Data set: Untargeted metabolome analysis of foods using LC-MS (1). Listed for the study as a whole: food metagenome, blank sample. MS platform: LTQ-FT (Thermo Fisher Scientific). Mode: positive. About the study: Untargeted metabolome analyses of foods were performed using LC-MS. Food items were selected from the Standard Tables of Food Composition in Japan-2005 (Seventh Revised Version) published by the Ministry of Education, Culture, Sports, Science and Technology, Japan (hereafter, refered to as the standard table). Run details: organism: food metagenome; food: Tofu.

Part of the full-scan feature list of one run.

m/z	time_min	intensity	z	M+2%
699.368	39.32	2.4e4	-	-
225.112	39.32	1.9e4	-	-
549.160	39.38	1.6e5	1	-
784.417	39.38	1.1e5	3	-
539.233	39.38	8.0e4	-	-
785.420	39.38	5.2e4	-	-
643.120	39.38	2.5e4	-	-
757.219	39.46	1.5e5	1	-
681.859	39.46	7.1e4	2	-
456.213	39.46	5.8e4	-	-
940.795	39.61	1.6e5	3	-
1004.434	39.61	1.0e5	1	-
502.720	39.61	5.2e4	-	-
665.361	39.61	2.4e4	-	-
492.211	39.61	2.1e4	-	-
775.414	39.70	1.6e5	3	-
763.405	39.70	1.4e5	1	-
654.636	39.70	1.2e5	-	-
775.913	39.70	1.1e5	-	-
907.455	39.70	1.0e5	2	-
655.064	39.70	9.4e4	-	-
930.498	39.70	7.9e4	-	-
384.223	39.70	7.7e4	-	-
591.984	39.70	7.2e4	-	-
930.696	39.70	6.9e4	-	-
930.295	39.70	6.6e4	-	-
775.245	39.70	6.5e4	-	-
367.196	39.70	6.3e4	-	-
664.927	39.70	6.3e4	-	-
665.070	39.70	5.3e4	-	-
930.898	39.70	5.1e4	-	-
655.207	39.70	4.8e4	-	-
916.488	39.78	1.6e5	-	-
654.921	39.78	1.5e5	-	-
916.688	39.78	1.1e5	-	-
638.869	39.78	1.0e5	-	-
638.619	39.78	8.3e4	-	-
916.890	39.78	7.1e4	-	-
632.098	39.87	7.9e4	-	-
879.970	39.87	7.2e4	2	-
631.848	39.87	6.2e4	2	-
749.388	39.87	5.7e4	2	-
698.193	39.87	3.3e4	-	-
782.749	39.87	2.1e4	-	-
962.237	39.87	2.0e4	-	-
488.307	39.94	5.1e4	-	-
751.170	39.94	3.5e4	-	-
493.192	39.94	3.5e4	-	-
243.123	39.94	2.7e4	-	-
760.353	40.02	4.2e4	-	-
1022.886	40.02	3.7e4	-	-
457.208	40.02	2.5e4	-	-
492.244	40.02	2.0e4	-	-
789.418	40.10	2.0e4	-	-
475.170	40.10	1.9e4	-	-
716.260	40.17	6.1e4	-	-
229.143	40.26	6.5e4	-	-
412.209	40.33	1.9e4	-	-
1009.490	40.41	3.2e4	-	-
407.191	40.47	6.3e4	1	-
387.165	40.47	3.6e4	-	-
971.482	40.47	3.1e4	-	-
554.223	40.47	3.1e4	-	-
422.202	40.47	2.2e4	-	-
405.175	40.47	2.2e4	-	-
813.432	40.47	2.0e4	-	-
550.246	40.53	5.5e4	1	-
494.148	40.53	3.4e4	-	-
511.770	40.53	1.8e4	-	-
469.182	40.65	9.8e4	1	-
661.176	40.65	4.4e4	1	-
755.895	40.65	3.1e4	-	-
818.902	40.65	3.0e4	-	-
486.209	40.65	2.9e4	-	-
801.761	40.65	2.8e4	-	-
801.596	40.65	2.8e4	3	-
514.218	40.65	2.0e4	1	-
475.216	40.71	8.7e4	1	-
645.217	40.71	4.0e4	-	-
209.153	40.71	3.2e4	-	-
629.241	40.71	2.5e4	-	-
756.064	40.71	2.5e4	-	-
549.882	40.71	2.5e4	-	-
677.225	40.71	2.1e4	-	-
907.277	40.71	1.9e4	-	-
569.320	40.77	1.1e5	2	-
820.390	40.77	3.4e4	-	-
506.166	40.77	2.1e4	-	-
492.213	40.82	3.6e4	-	-
885.064	40.82	3.5e4	-	-
737.725	40.82	2.7e4	-	-
885.265	40.82	2.7e4	-	-
884.866	40.82	2.7e4	-	-
326.181	40.86	1.1e5	1	-
609.184	40.86	2.7e4	-	-
597.145	40.90	1.1e5	1	-
1006.938	40.98	1.4e5	-	-
1007.141	40.98	1.4e5	-	-
719.386	40.98	1.1e5	-	-
1007.335	40.98	1.0e5	-	-
